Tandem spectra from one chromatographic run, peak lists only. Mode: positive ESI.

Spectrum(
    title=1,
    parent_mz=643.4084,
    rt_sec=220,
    peak_mz=np.array([89.0600, 133.0858, 177.1124, 221.1378, 232.1276, 254.1423, 265.1635, 276.1549, 623.3568, 626.3821, 630.3126, 634.8945, 635.4039, 637.3787, 637.8703, 638.3744, 641.3663, 643.4066]),
    intensity=np.array([71, 81, 100, 27, 13, 17, 16, 16, 11, 15, 11, 41, 41, 57, 19, 26, 11, 65])
)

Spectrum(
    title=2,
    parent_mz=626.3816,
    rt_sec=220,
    peak_mz=np.array([87.0440, 89.0586, 133.0857, 146.0928, 155.0984, 177.1128, 199.1250, 221.1401, 243.1525, 245.9369, 265.1634, 276.1539, 475.9940, 622.0289, 623.0321, 623.8662, 624.0317, 624.3649]),
    intensity=np.array([4, 29, 41, 4, 11, 19, 8, 19, 10, 5, 6, 5, 5, 10, 100, 5, 26, 7])
)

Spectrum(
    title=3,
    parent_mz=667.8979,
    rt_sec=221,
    peak_mz=np.array([89.0603, 133.0851, 144.0770, 161.1173, 177.1135, 178.1175, 221.1385, 567.3077, 615.8665, 656.9061, 657.4097, 659.3914, 659.8861, 660.3984, 665.4160, 665.9323, 666.3016, 667.8994]),
    intensity=np.array([100, 58, 12, 8, 25, 14, 10, 12, 8, 18, 15, 16, 9, 9, 47, 22, 10, 95])
)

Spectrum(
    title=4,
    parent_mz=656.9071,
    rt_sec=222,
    peak_mz=np.array([89.0600, 90.0658, 103.0371, 133.0849, 177.1131, 188.1056, 199.1257, 210.1122, 221.1387, 232.1295, 243.1518, 254.1405, 309.1925, 327.1981, 411.2321, 654.3507, 655.3589, 656.9039]),
    intensity=np.array([100, 17, 33, 74, 52, 16, 31, 21, 36, 21, 14, 34, 21, 13, 18, 19, 42, 29])
)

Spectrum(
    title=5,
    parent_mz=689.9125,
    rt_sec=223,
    peak_mz=np.array([87.0430, 89.0600, 117.0917, 133.0860, 144.0771, 177.1141, 178.1082, 221.1348, 222.1408, 232.1295, 638.0997, 678.9240, 679.9224, 681.4104, 681.9061, 687.4440, 687.9341, 689.9130]),
    intensity=np.array([8, 59, 7, 44, 7, 29, 7, 7, 9, 14, 7, 17, 11, 20, 11, 50, 36, 100])
)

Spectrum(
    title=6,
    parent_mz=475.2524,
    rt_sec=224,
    peak_mz=np.array([89.0601, 124.0789, 133.0866, 144.0776, 146.0951, 166.0905, 177.1122, 188.1021, 189.1054, 195.7651, 199.1251, 221.1447, 232.1307, 271.2041, 276.1542, 284.1826, 473.2849, 475.2506]),
    intensity=np.array([16, 4, 18, 8, 5, 5, 12, 6, 2, 3, 6, 3, 2, 3, 3, 3, 2, 100])
)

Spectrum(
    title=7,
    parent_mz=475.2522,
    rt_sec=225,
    peak_mz=np.array([89.0599, 102.0690, 107.0686, 133.0849, 144.0763, 146.0928, 155.0983, 166.0897, 177.1095, 188.1017, 199.1257, 210.1172, 221.1399, 232.1248, 254.1388, 287.1557, 473.3582, 475.2513]),
    intensity=np.array([12, 4, 3, 22, 7, 3, 7, 4, 12, 3, 5, 6, 6, 3, 3, 3, 3, 100])
)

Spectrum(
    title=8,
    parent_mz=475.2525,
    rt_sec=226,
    peak_mz=np.array([80.0544, 87.0427, 89.0591, 102.0672, 103.0393, 124.0821, 133.0846, 146.0933, 155.0992, 164.1037, 166.0930, 177.1112, 199.1268, 210.1180, 221.1397, 243.1469, 254.1575, 475.2529]),
    intensity=np.array([32, 15, 77, 33, 9, 23, 100, 29, 31, 13, 9, 79, 24, 11, 23, 10, 13, 95])
)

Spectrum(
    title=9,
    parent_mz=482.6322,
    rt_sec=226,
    peak_mz=np.array([80.0551, 87.0452, 89.0586, 102.0662, 111.0758, 117.0890, 124.0812, 133.0863, 134.0887, 144.0747, 146.0943, 155.0967, 166.0916, 175.0950, 177.1112, 188.1046, 215.1261, 265.1671]),
    intensity=np.array([14, 25, 100, 12, 10, 12, 28, 90, 11, 16, 30, 24, 24, 18, 58, 14, 33, 10])
)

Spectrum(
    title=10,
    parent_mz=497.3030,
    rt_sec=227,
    peak_mz=np.array([80.0549, 87.0446, 89.0581, 102.0672, 124.0799, 133.0859, 134.0900, 146.0930, 155.1014, 164.1055, 166.0901, 168.1092, 177.1147, 199.1208, 215.1261, 216.1285, 221.1366, 479.2833]),
    intensity=np.array([16, 12, 100, 14, 22, 67, 17, 13, 14, 13, 20, 10, 37, 14, 69, 22, 27, 26])
)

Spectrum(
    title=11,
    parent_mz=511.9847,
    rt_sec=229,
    peak_mz=np.array([80.0547, 89.0602, 102.0673, 133.0860, 144.0756, 146.0931, 155.0999, 166.0909, 177.1113, 188.1008, 199.1259, 210.1172, 215.1277, 216.1293, 243.1534, 254.1412, 259.1494, 265.1664]),
    intensity=np.array([16, 100, 20, 99, 27, 18, 14, 28, 87, 41, 29, 37, 87, 19, 25, 20, 17, 13])
)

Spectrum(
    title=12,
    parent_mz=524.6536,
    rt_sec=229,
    peak_mz=np.array([87.0433, 89.0602, 90.0651, 115.0739, 124.0805, 133.0862, 144.0750, 155.0984, 166.0891, 177.1121, 187.8672, 188.1055, 199.1244, 215.1266, 221.1413, 232.1343, 243.1531, 265.1677]),
    intensity=np.array([26, 94, 14, 13, 14, 93, 23, 33, 42, 100, 14, 15, 20, 15, 38, 15, 21, 14])
)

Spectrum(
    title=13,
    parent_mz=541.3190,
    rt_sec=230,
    peak_mz=np.array([87.0446, 89.0584, 131.0708, 133.0869, 144.0762, 166.0895, 177.1131, 188.1017, 215.1281, 216.1286, 221.1393, 232.1318, 303.1773, 353.2037, 391.2241, 393.2156, 523.3057, 535.9760]),
    intensity=np.array([8, 43, 9, 34, 8, 12, 25, 10, 100, 11, 17, 8, 16, 8, 10, 9, 18, 8])
)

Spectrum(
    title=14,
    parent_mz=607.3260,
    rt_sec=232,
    peak_mz=np.array([89.0592, 115.0757, 133.0872, 177.1120, 180.1036, 273.1607, 289.1537, 301.1545, 303.1238, 303.1737, 315.1427, 317.1483, 318.1521, 604.3177, 604.3979, 605.2921, 605.3476, 607.3317]),
    intensity=np.array([4, 3, 2, 2, 4, 2, 2, 4, 2, 4, 3, 23, 3, 2, 2, 2, 2, 100])
)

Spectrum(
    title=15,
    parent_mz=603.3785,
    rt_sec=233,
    peak_mz=np.array([89.0607, 125.0953, 133.0838, 177.1100, 197.1160, 215.1276, 216.1296, 241.1457, 259.1567, 303.1822, 304.1848, 347.1995, 391.2402, 567.3322, 568.3492, 585.3463, 586.3513, 603.3835]),
    intensity=np.array([10, 6, 10, 5, 7, 100, 11, 4, 14, 7, 4, 5, 5, 8, 5, 19, 7, 24])
)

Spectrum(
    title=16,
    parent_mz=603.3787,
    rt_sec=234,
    peak_mz=np.array([89.0599, 133.0836, 151.1133, 177.1117, 215.1269, 216.1323, 259.1543, 303.1804, 347.2088, 435.2666, 567.3376, 569.3433, 584.6498, 585.3505, 586.3494, 601.3359, 601.6784, 603.3748]),
    intensity=np.array([8, 15, 3, 7, 100, 10, 13, 12, 4, 7, 17, 4, 3, 14, 6, 8, 4, 16])
)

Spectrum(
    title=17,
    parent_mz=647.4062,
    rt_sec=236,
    peak_mz=np.array([89.0602, 125.0931, 133.0858, 189.1120, 197.1176, 215.1273, 216.1305, 241.1392, 259.1535, 303.1823, 304.1875, 347.2086, 373.2211, 611.3638, 613.3527, 629.3719, 630.3770, 647.4052]),
    intensity=np.array([13, 5, 11, 3, 6, 100, 9, 5, 17, 10, 5, 5, 4, 10, 3, 15, 5, 26])
)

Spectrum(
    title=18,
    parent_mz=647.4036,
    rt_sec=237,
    peak_mz=np.array([89.0581, 133.0844, 177.1067, 197.1153, 198.1187, 215.1272, 216.1318, 241.1468, 259.1599, 260.1551, 303.1780, 347.2001, 391.2351, 392.2331, 611.3687, 629.3762, 630.3771, 647.4115]),
    intensity=np.array([18, 23, 6, 6, 6, 100, 10, 5, 15, 6, 14, 6, 6, 5, 18, 12, 6, 26])
)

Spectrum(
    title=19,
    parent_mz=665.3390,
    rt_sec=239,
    peak_mz=np.array([86.0556, 121.1059, 127.0922, 133.0869, 185.1192, 199.0990, 219.1318, 224.1218, 295.6751, 397.1818, 420.7586, 434.1848, 607.3318, 624.3625, 647.3008, 662.3475, 663.3364, 665.3408]),
    intensity=np.array([10, 11, 10, 15, 10, 10, 15, 10, 11, 11, 11, 10, 12, 14, 12, 15, 10, 100])
)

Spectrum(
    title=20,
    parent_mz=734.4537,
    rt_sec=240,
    peak_mz=np.array([89.0592, 125.0939, 133.0850, 177.1122, 197.1157, 199.1312, 215.1273, 216.1304, 221.1400, 259.1538, 303.1811, 329.1967, 347.2070, 391.2364, 523.3041, 699.4161, 717.4175, 734.4557]),
    intensity=np.array([11, 5, 17, 7, 8, 5, 100, 23, 6, 16, 13, 4, 9, 9, 4, 9, 13, 98])
)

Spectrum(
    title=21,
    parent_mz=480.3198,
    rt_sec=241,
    peak_mz=np.array([80.0545, 89.0610, 111.0745, 133.0866, 137.1340, 170.0815, 171.0842, 232.1231, 287.1996, 328.3074, 350.2076, 380.3332, 382.3478, 383.3475, 400.3622, 477.9457, 478.2917, 480.3152]),
    intensity=np.array([2, 6, 3, 4, 2, 3, 4, 3, 3, 3, 3, 5, 100, 31, 2, 3, 5, 19])
)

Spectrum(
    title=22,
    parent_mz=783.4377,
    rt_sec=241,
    peak_mz=np.array([98.0732, 124.0811, 133.1043, 198.1167, 215.1284, 216.1369, 305.1829, 345.1770, 348.1250, 351.2008, 381.1420, 402.7619, 449.2179, 475.7564, 779.4839, 780.4928, 781.4669, 783.4346]),
    intensity=np.array([2, 2, 2, 2, 7, 3, 2, 2, 2, 2, 2, 2, 2, 2, 9, 4, 3, 100])
)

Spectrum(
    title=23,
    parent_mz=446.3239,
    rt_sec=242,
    peak_mz=np.array([126.0966, 128.0699, 142.0761, 151.1093, 156.0981, 161.1099, 161.1332, 162.0966, 166.0262, 171.1153, 211.1524, 271.2129, 272.2062, 428.3163, 429.3175, 430.3274, 444.3138, 446.3237]),
    intensity=np.array([2, 4, 3, 2, 2, 2, 11, 2, 2, 3, 2, 5, 5, 100, 26, 5, 3, 38])
)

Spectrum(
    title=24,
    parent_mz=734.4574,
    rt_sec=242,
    peak_mz=np.array([133.0849, 167.0674, 177.1157, 184.0383, 185.0279, 215.1262, 216.1295, 241.1409, 259.1486, 285.1675, 299.9960, 344.9537, 347.2098, 491.5722, 540.6396, 587.1854, 718.4464, 734.4520]),
    intensity=np.array([10, 9, 9, 9, 8, 51, 21, 17, 12, 7, 8, 7, 9, 9, 7, 11, 9, 100])
)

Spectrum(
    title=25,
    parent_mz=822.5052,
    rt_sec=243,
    peak_mz=np.array([89.0588, 133.0847, 177.1137, 197.1184, 215.1281, 216.1262, 241.1430, 259.1572, 294.1764, 303.1798, 391.2319, 395.1982, 446.3495, 599.5814, 611.4048, 787.4801, 806.4883, 822.5084]),
    intensity=np.array([6, 10, 6, 5, 56, 8, 6, 15, 4, 5, 7, 4, 5, 5, 4, 8, 5, 100])
)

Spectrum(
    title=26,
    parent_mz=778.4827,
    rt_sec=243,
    peak_mz=np.array([89.0597, 125.0949, 133.0867, 177.1155, 215.1259, 216.1267, 241.1426, 259.1569, 303.1841, 347.2054, 429.2220, 452.2497, 607.0371, 687.8102, 761.4573, 774.9464, 775.9875, 778.4840]),
    intensity=np.array([19, 8, 9, 10, 100, 12, 17, 24, 11, 19, 11, 8, 10, 9, 10, 9, 9, 85])
)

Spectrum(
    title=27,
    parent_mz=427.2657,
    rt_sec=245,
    peak_mz=np.array([89.0613, 117.0914, 121.0742, 125.0950, 133.0837, 141.0936, 159.0707, 173.1156, 175.1307, 187.1153, 215.1291, 251.1827, 320.1937, 411.1487, 425.1751, 425.2204, 425.3122, 427.2679]),
    intensity=np.array([8, 13, 13, 10, 9, 7, 5, 5, 10, 5, 21, 7, 5, 6, 12, 14, 11, 100])
)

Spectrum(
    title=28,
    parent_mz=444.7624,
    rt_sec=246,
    peak_mz=np.array([117.0730, 125.0942, 128.0699, 161.1342, 213.0541, 215.1261, 223.1298, 271.2045, 425.3085, 426.3033, 427.2381, 428.2461, 428.3158, 428.4469, 429.2255, 429.3185, 430.3278, 443.2316]),
    intensity=np.array([5, 5, 13, 7, 7, 14, 5, 18, 8, 7, 10, 9, 100, 4, 4, 41, 8, 5])
)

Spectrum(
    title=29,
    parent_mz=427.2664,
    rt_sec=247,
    peak_mz=np.array([89.0562, 121.1014, 130.1001, 147.0434, 154.0871, 159.0792, 213.0537, 214.0669, 215.1288, 232.0933, 253.0772, 313.1174, 365.1555, 393.1927, 416.2601, 425.1825, 425.2843, 427.2647]),
    intensity=np.array([7, 6, 7, 5, 5, 5, 14, 10, 5, 5, 5, 5, 5, 5, 8, 16, 8, 100])
)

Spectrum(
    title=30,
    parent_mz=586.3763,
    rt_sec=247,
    peak_mz=np.array([89.0600, 102.0674, 133.0857, 177.1124, 188.1031, 199.1333, 200.1317, 201.1181, 213.0541, 221.1373, 243.1618, 314.6689, 434.2315, 481.2650, 485.0388, 551.3408, 552.3354, 568.2840]),
    intensity=np.array([27, 10, 18, 12, 8, 100, 10, 6, 8, 8, 7, 6, 6, 9, 8, 10, 7, 7])
)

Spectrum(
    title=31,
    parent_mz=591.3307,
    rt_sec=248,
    peak_mz=np.array([89.0603, 133.0881, 177.1139, 221.1404, 273.1188, 299.1382, 300.1399, 313.1566, 333.1841, 406.2150, 464.2097, 465.2220, 466.2358, 467.2321, 470.2722, 515.1592, 575.3133, 591.3312]),
    intensity=np.array([16, 17, 9, 10, 4, 21, 9, 5, 6, 7, 7, 11, 16, 6, 5, 5, 6, 100])
)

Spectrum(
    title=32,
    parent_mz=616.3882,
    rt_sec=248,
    peak_mz=np.array([133.0846, 180.1024, 229.1443, 247.9319, 248.9111, 273.1714, 274.9316, 286.9370, 287.9449, 290.9258, 305.1868, 317.1949, 331.9642, 393.9717, 539.9924, 558.0240, 613.3494, 616.3965]),
    intensity=np.array([39, 80, 100, 33, 25, 24, 38, 24, 34, 30, 25, 22, 26, 23, 35, 26, 28, 68])
)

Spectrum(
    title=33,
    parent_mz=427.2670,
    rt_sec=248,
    peak_mz=np.array([128.0721, 165.0002, 169.0733, 175.1085, 209.1146, 213.0525, 215.1331, 223.1450, 266.2756, 307.1488, 339.1718, 347.0899, 353.2112, 365.1489, 387.0970, 412.3207, 425.1818, 427.2693]),
    intensity=np.array([5, 5, 5, 5, 5, 7, 9, 7, 5, 7, 6, 6, 8, 7, 6, 6, 9, 100])
)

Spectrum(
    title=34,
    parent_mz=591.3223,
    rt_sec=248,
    peak_mz=np.array([87.0444, 89.0603, 124.0796, 134.0859, 146.0971, 177.1153, 199.1265, 201.1348, 239.1179, 271.1457, 299.1391, 300.1408, 407.2079, 466.2346, 467.2357, 588.3383, 589.2954, 591.3282]),
    intensity=np.array([5, 13, 4, 4, 6, 6, 10, 4, 5, 6, 30, 5, 4, 42, 12, 5, 12, 100])
)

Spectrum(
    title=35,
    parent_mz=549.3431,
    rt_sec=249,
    peak_mz=np.array([89.0587, 199.1321, 200.1327, 213.1310, 299.1786, 300.1807, 301.1857, 322.2122, 344.6992, 424.2625, 425.2742, 427.2348, 494.0129, 526.3050, 546.3751, 547.3104, 547.3567, 549.3442]),
    intensity=np.array([9, 48, 26, 9, 100, 98, 21, 10, 9, 30, 24, 17, 11, 12, 9, 43, 40, 76])
)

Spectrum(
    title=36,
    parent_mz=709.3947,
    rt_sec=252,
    peak_mz=np.array([91.0547, 144.0772, 180.1019, 197.1163, 229.0920, 230.1516, 231.1098, 254.2065, 265.1718, 352.2253, 404.2144, 421.1560, 459.2083, 461.2884, 571.1450, 697.9191, 706.4512, 709.3984]),
    intensity=np.array([5, 5, 9, 6, 5, 10, 5, 5, 5, 5, 5, 6, 6, 5, 5, 5, 6, 100])
)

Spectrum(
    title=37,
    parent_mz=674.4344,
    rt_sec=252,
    peak_mz=np.array([89.0605, 133.0870, 146.0982, 149.1334, 157.1241, 176.0744, 199.1321, 253.0936, 283.1051, 323.0000, 353.1939, 445.2401, 547.3486, 575.1935, 663.3486, 672.1993, 672.3736, 674.4354]),
    intensity=np.array([24, 14, 14, 17, 14, 15, 100, 13, 15, 14, 13, 18, 14, 13, 18, 17, 17, 45])
)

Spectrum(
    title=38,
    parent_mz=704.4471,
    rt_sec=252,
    peak_mz=np.array([134.9837, 207.0632, 226.1234, 229.1436, 273.1660, 296.0863, 317.1886, 337.1909, 397.2462, 401.1299, 458.2028, 465.2397, 481.2592, 509.1994, 521.7795, 654.7605, 687.4265, 704.4493]),
    intensity=np.array([12, 15, 11, 100, 30, 10, 11, 11, 10, 12, 11, 10, 17, 12, 17, 12, 12, 20])
)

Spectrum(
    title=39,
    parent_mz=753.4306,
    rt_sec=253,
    peak_mz=np.array([81.0712, 120.0575, 133.0857, 142.0566, 149.0995, 203.1120, 223.1317, 321.1188, 337.1078, 393.1815, 408.2391, 528.3311, 540.0124, 547.3276, 595.3383, 642.2490, 660.0994, 753.4279]),
    intensity=np.array([7, 8, 14, 7, 8, 12, 9, 10, 9, 8, 8, 10, 8, 8, 8, 8, 8, 100])
)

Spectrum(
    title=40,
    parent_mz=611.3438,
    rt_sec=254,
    peak_mz=np.array([126.0919, 133.0864, 150.0901, 166.0852, 168.1006, 169.1052, 233.1630, 275.1746, 291.1694, 293.1857, 294.1880, 590.3114, 591.3116, 594.3332, 608.3286, 609.2847, 609.3352, 611.3469]),
    intensity=np.array([10, 10, 37, 10, 71, 10, 11, 27, 7, 100, 25, 9, 7, 5, 7, 7, 13, 72])
)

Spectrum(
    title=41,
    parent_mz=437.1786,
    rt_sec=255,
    peak_mz=np.array([127.1096, 133.0638, 133.0968, 213.0597, 235.1331, 269.1266, 275.1670, 295.1759, 300.1976, 304.1328, 320.1508, 328.9951, 355.6872, 377.1590, 378.1745, 399.2946, 412.1741, 437.1796]),
    intensity=np.array([10, 8, 9, 10, 9, 14, 11, 14, 13, 10, 9, 9, 11, 35, 13, 10, 11, 100])
)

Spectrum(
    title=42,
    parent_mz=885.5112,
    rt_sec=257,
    peak_mz=np.array([224.0873, 224.1347, 263.0626, 279.2433, 323.1913, 409.2469, 413.2898, 468.2409, 473.2599, 510.2701, 564.1921, 635.3355, 636.3411, 713.4199, 714.7752, 760.4194, 883.4877, 885.5004]),
    intensity=np.array([10, 18, 12, 10, 10, 14, 13, 11, 10, 10, 13, 17, 10, 11, 10, 25, 21, 100])
)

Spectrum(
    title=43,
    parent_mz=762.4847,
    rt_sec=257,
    peak_mz=np.array([133.0835, 157.1029, 199.1330, 281.2567, 297.0513, 301.1591, 312.9897, 383.1964, 392.1999, 427.2585, 435.0468, 460.2878, 481.3455, 613.7610, 632.1063, 707.3290, 759.4252, 762.4801]),
    intensity=np.array([10, 15, 100, 9, 10, 11, 9, 10, 9, 9, 10, 9, 9, 12, 9, 9, 10, 23])
)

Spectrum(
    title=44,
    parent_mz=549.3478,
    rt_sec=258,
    peak_mz=np.array([89.0605, 121.0612, 164.0712, 211.1225, 299.1804, 300.1831, 301.1562, 301.1890, 302.1857, 313.1651, 410.9665, 415.2472, 424.2551, 425.2621, 547.2413, 547.3146, 547.3531, 549.3459]),
    intensity=np.array([10, 8, 8, 8, 51, 100, 7, 17, 7, 7, 7, 7, 13, 19, 8, 11, 12, 81])
)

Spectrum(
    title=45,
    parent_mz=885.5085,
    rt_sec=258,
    peak_mz=np.array([149.0943, 187.1479, 318.0935, 379.1968, 406.1899, 501.2827, 509.9428, 517.3032, 561.2953, 582.8421, 635.3488, 684.8025, 705.3369, 719.0966, 760.4357, 801.5103, 881.4867, 885.5088]),
    intensity=np.array([10, 13, 11, 10, 12, 13, 10, 12, 11, 12, 21, 10, 12, 11, 27, 21, 11, 100])
)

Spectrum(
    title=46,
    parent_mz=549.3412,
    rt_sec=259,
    peak_mz=np.array([103.0658, 198.0964, 227.1579, 237.1057, 240.1626, 269.1183, 283.1835, 299.1761, 300.1831, 301.1896, 424.2569, 425.2674, 426.2617, 466.2585, 533.2722, 547.3220, 547.3519, 549.3423]),
    intensity=np.array([7, 13, 10, 9, 8, 8, 7, 52, 59, 21, 11, 9, 10, 8, 8, 20, 23, 100])
)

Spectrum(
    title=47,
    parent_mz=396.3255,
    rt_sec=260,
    peak_mz=np.array([91.0558, 99.0789, 111.1146, 115.9659, 126.1191, 149.0948, 149.1379, 150.1274, 257.1869, 295.1072, 336.0362, 347.2374, 347.7083, 365.1450, 377.2738, 378.2590, 378.8066, 396.3268]),
    intensity=np.array([2, 2, 2, 2, 3, 2, 3, 2, 2, 4, 3, 3, 3, 3, 2, 3, 3, 100])
)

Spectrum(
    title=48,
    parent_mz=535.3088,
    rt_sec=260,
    peak_mz=np.array([163.0782, 164.1137, 178.1156, 180.1482, 225.1413, 279.1565, 296.1577, 362.2409, 371.2584, 421.2633, 456.3500, 457.3634, 463.7338, 516.3701, 532.3464, 532.4135, 533.2311, 535.3123]),
    intensity=np.array([13, 11, 11, 10, 9, 9, 10, 10, 14, 11, 11, 12, 9, 12, 14, 9, 11, 100])
)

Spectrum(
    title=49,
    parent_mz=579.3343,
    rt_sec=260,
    peak_mz=np.array([83.0908, 90.0672, 103.9789, 133.0869, 171.1486, 201.1648, 285.1687, 313.2102, 406.3895, 463.2506, 494.0219, 494.2144, 510.7681, 560.3541, 576.3958, 577.2513, 577.3360, 579.3374]),
    intensity=np.array([5, 5, 4, 7, 5, 4, 10, 4, 4, 8, 4, 5, 6, 4, 5, 9, 11, 100])
)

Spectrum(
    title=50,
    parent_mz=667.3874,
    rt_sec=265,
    peak_mz=np.array([80.0572, 131.0824, 144.0881, 178.1212, 210.1167, 229.1158, 271.1491, 335.1910, 366.1657, 370.9994, 378.1070, 395.7034, 507.2528, 512.9743, 551.3013, 632.2751, 665.3568, 667.3892]),
    intensity=np.array([4, 4, 4, 4, 5, 4, 6, 4, 4, 4, 5, 5, 5, 5, 6, 4, 5, 100])
)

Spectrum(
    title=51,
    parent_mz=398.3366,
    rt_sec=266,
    peak_mz=np.array([89.0442, 95.0847, 119.0829, 133.9656, 161.1362, 211.0224, 245.1507, 270.9217, 306.2766, 315.9774, 357.0019, 363.2961, 375.2636, 382.2970, 383.3138, 396.1861, 396.2636, 396.3264]),
    intensity=np.array([7, 11, 8, 8, 8, 8, 7, 7, 12, 7, 7, 9, 8, 11, 7, 11, 8, 100])
)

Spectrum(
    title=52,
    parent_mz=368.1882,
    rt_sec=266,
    peak_mz=np.array([86.0680, 95.0860, 98.0599, 114.0519, 159.1173, 171.1140, 183.1126, 187.1482, 221.1112, 251.1516, 265.1215, 288.2436, 303.2343, 305.2149, 322.1810, 326.1728, 348.2248, 368.1903]),
    intensity=np.array([9, 11, 10, 8, 9, 13, 8, 10, 8, 11, 8, 9, 11, 9, 20, 16, 11, 100])
)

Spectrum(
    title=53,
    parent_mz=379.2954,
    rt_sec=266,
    peak_mz=np.array([112.0190, 119.0857, 133.1062, 142.0734, 147.0804, 163.0757, 217.1992, 232.1027, 245.1822, 260.1337, 319.1459, 343.2252, 344.2691, 345.2699, 361.2860, 362.2926, 377.2778, 379.2979]),
    intensity=np.array([10, 15, 11, 10, 14, 11, 14, 15, 14, 11, 14, 16, 21, 10, 74, 18, 15, 100])
)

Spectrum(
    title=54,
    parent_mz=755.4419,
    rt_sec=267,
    peak_mz=np.array([145.1044, 191.0897, 243.2097, 270.1516, 293.9932, 351.1824, 355.2036, 409.6608, 429.0877, 429.1216, 452.1894, 513.2330, 562.2620, 575.0967, 745.4452, 752.5012, 753.4419, 755.4435]),
    intensity=np.array([9, 9, 9, 9, 10, 9, 9, 9, 14, 11, 9, 9, 10, 9, 9, 12, 15, 100])
)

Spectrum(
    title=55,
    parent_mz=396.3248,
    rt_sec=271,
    peak_mz=np.array([89.0613, 137.1354, 146.9605, 161.1284, 175.1159, 204.1720, 227.0983, 247.1646, 267.8934, 271.1606, 283.7879, 301.1810, 315.8109, 376.7337, 377.2891, 388.2320, 394.3076, 396.3248]),
    intensity=np.array([2, 3, 2, 3, 3, 2, 2, 2, 3, 2, 2, 3, 2, 2, 7, 3, 6, 100])
)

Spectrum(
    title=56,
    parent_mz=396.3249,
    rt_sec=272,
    peak_mz=np.array([118.0592, 175.1096, 193.1079, 194.1989, 227.1755, 233.0701, 239.1748, 279.2302, 320.1372, 329.1545, 335.1728, 342.7295, 352.8675, 377.2772, 378.2849, 382.3110, 394.2034, 396.3259]),
    intensity=np.array([2, 2, 2, 2, 2, 2, 3, 2, 2, 2, 2, 2, 2, 5, 2, 2, 3, 100])
)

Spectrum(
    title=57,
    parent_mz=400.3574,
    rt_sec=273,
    peak_mz=np.array([398.3412, 400.3574]),
    intensity=np.array([45, 100])
)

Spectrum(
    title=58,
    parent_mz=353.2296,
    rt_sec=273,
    peak_mz=np.array([151.0720, 153.1241, 157.1193, 177.1327, 185.0466, 195.1227, 251.1264, 275.1574, 277.2153, 294.3410, 315.2245, 327.1987, 328.1795, 328.2953, 335.2193, 351.0839, 351.2191, 353.2329]),
    intensity=np.array([6, 5, 5, 6, 5, 6, 6, 6, 7, 7, 5, 8, 10, 5, 9, 5, 7, 100])
)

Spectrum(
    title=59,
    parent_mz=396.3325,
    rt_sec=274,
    peak_mz=np.array([161.1319, 185.1391, 189.0198, 197.1309, 206.1853, 212.1602, 214.1192, 254.0124, 268.0347, 323.0496, 341.2529, 363.3006, 377.2814, 382.3509, 382.9180, 390.7069, 394.3136, 396.3267]),
    intensity=np.array([6, 6, 5, 9, 6, 4, 4, 4, 4, 4, 4, 4, 8, 5, 5, 4, 6, 100])
)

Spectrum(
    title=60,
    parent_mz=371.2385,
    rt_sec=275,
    peak_mz=np.array([80.9470, 147.0770, 153.0508, 177.1100, 227.0823, 234.1337, 237.1481, 245.2223, 287.1834, 296.9369, 308.9374, 319.0714, 322.2726, 329.1951, 353.1198, 369.1866, 369.2302, 371.2382]),
    intensity=np.array([7, 7, 7, 9, 8, 9, 9, 9, 13, 7, 8, 7, 11, 13, 11, 11, 10, 100])
)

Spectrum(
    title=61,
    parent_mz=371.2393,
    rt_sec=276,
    peak_mz=np.array([109.0699, 119.0906, 121.0658, 130.0863, 133.0824, 163.1141, 167.0623, 194.1153, 237.1589, 239.1699, 254.9202, 275.0790, 281.1831, 330.1739, 349.0186, 369.1883, 369.2267, 371.2387]),
    intensity=np.array([7, 8, 9, 7, 7, 9, 9, 9, 8, 7, 7, 9, 11, 9, 7, 31, 8, 100])
)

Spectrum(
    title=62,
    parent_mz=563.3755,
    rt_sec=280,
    peak_mz=np.array([91.0539, 109.1010, 137.0417, 144.0725, 154.9444, 171.1111, 175.0971, 183.1419, 286.1372, 297.0438, 334.1499, 502.2577, 542.3126, 542.7566, 546.3224, 561.2686, 561.3556, 563.3780]),
    intensity=np.array([4, 4, 4, 4, 5, 5, 6, 4, 4, 5, 4, 4, 5, 4, 4, 7, 8, 100])
)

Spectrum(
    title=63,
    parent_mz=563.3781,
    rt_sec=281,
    peak_mz=np.array([95.0843, 126.0586, 188.1029, 210.1131, 224.1248, 237.9536, 243.1555, 250.1064, 253.1903, 314.1724, 340.2147, 394.6674, 447.2954, 512.1891, 551.8143, 561.3287, 561.8222, 563.3801]),
    intensity=np.array([2, 2, 2, 2, 2, 2, 3, 2, 2, 2, 2, 2, 2, 2, 3, 6, 2, 100])
)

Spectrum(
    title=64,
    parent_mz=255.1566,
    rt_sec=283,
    peak_mz=np.array([81.0712, 121.0674, 133.1066, 160.1163, 207.0691, 213.8780, 239.0935, 239.1490, 252.1227, 253.1225, 255.1599]),
    intensity=np.array([7, 5, 6, 10, 6, 11, 8, 7, 11, 11, 100])
)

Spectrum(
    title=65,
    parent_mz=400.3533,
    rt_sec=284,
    peak_mz=np.array([257.2102, 398.2300, 398.3423, 400.3573]),
    intensity=np.array([2, 1, 21, 100])
)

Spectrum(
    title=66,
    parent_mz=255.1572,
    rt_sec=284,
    peak_mz=np.array([91.0520, 120.9947, 122.9631, 123.0737, 133.0810, 151.1512, 154.0168, 157.1582, 161.0143, 165.0639, 180.0746, 196.1279, 227.0317, 240.1180, 241.9210, 255.1577]),
    intensity=np.array([7, 6, 4, 4, 3, 7, 4, 5, 6, 5, 8, 5, 5, 24, 4, 100])
)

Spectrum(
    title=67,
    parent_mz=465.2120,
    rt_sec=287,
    peak_mz=np.array([85.0642, 105.0685, 131.0861, 149.0590, 159.1223, 169.1035, 203.1441, 242.9919, 243.2198, 251.1239, 273.0721, 347.1779, 349.1787, 357.7226, 405.1623, 431.2169, 446.2999, 465.2098]),
    intensity=np.array([9, 7, 14, 10, 8, 7, 13, 7, 8, 9, 8, 9, 10, 11, 14, 9, 9, 100])
)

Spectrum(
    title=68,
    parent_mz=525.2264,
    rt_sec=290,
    peak_mz=np.array([133.0887, 145.0996, 148.0743, 161.1458, 203.1452, 219.1885, 221.0324, 241.1835, 282.1891, 284.1762, 325.1201, 465.2069, 466.2319, 510.2469, 522.3317, 523.2891, 523.3217, 525.2332]),
    intensity=np.array([19, 15, 11, 9, 12, 10, 9, 10, 12, 9, 10, 18, 10, 11, 12, 13, 14, 100])
)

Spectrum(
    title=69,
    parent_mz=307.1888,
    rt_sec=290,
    peak_mz=np.array([81.0693, 143.0950, 149.9878, 171.1333, 172.1189, 181.1602, 197.1089, 273.1745, 275.1041, 276.1679, 285.1378, 291.1873, 305.1698, 307.1882]),
    intensity=np.array([9, 10, 6, 14, 8, 7, 9, 11, 10, 10, 11, 9, 6, 100])
)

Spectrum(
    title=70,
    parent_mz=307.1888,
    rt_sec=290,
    peak_mz=np.array([105.0677, 165.1114, 171.1349, 175.1156, 177.0201, 222.9052, 239.0699, 251.1148, 252.1026, 269.0866, 274.1717, 289.2276, 305.1550, 305.2323, 307.1862]),
    intensity=np.array([9, 7, 9, 6, 6, 9, 8, 9, 7, 12, 11, 6, 13, 9, 100])
)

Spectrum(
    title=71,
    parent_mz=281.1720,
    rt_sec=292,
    peak_mz=np.array([89.0622, 97.1025, 117.0722, 193.9278, 219.1681, 221.1172, 221.1956, 241.1684, 247.0864, 247.2448, 263.1626, 264.1651, 279.1569, 281.1734]),
    intensity=np.array([4, 5, 3, 4, 4, 5, 3, 3, 4, 4, 13, 3, 6, 100])
)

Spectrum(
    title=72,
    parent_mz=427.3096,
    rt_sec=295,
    peak_mz=np.array([89.0617, 171.0819, 171.1383, 172.1392, 409.1146, 409.2813, 410.2857, 425.2137, 427.3085]),
    intensity=np.array([2, 2, 100, 8, 2, 21, 6, 3, 4])
)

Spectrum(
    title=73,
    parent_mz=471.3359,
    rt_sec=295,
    peak_mz=np.array([89.0594, 133.0882, 171.1380, 172.1414, 453.3047, 454.3083, 469.2072, 471.3317]),
    intensity=np.array([3, 2, 100, 10, 19, 6, 2, 4])
)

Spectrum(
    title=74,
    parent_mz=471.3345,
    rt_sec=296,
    peak_mz=np.array([89.0585, 133.0847, 147.1163, 171.1375, 172.1412, 453.3075, 454.3107, 455.3139, 469.2047, 471.3300]),
    intensity=np.array([2, 6, 2, 100, 10, 19, 4, 2, 3, 5])
)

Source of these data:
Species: Homo sapiens
MS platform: maXis impact HD
Preparation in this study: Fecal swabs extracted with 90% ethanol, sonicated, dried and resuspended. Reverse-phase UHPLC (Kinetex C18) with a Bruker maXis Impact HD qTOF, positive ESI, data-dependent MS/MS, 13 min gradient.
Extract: 90% ethanol-water
Method: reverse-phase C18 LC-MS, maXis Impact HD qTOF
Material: stool (fecal swab)
Data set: American Gut Phase 1 - Metabolomics
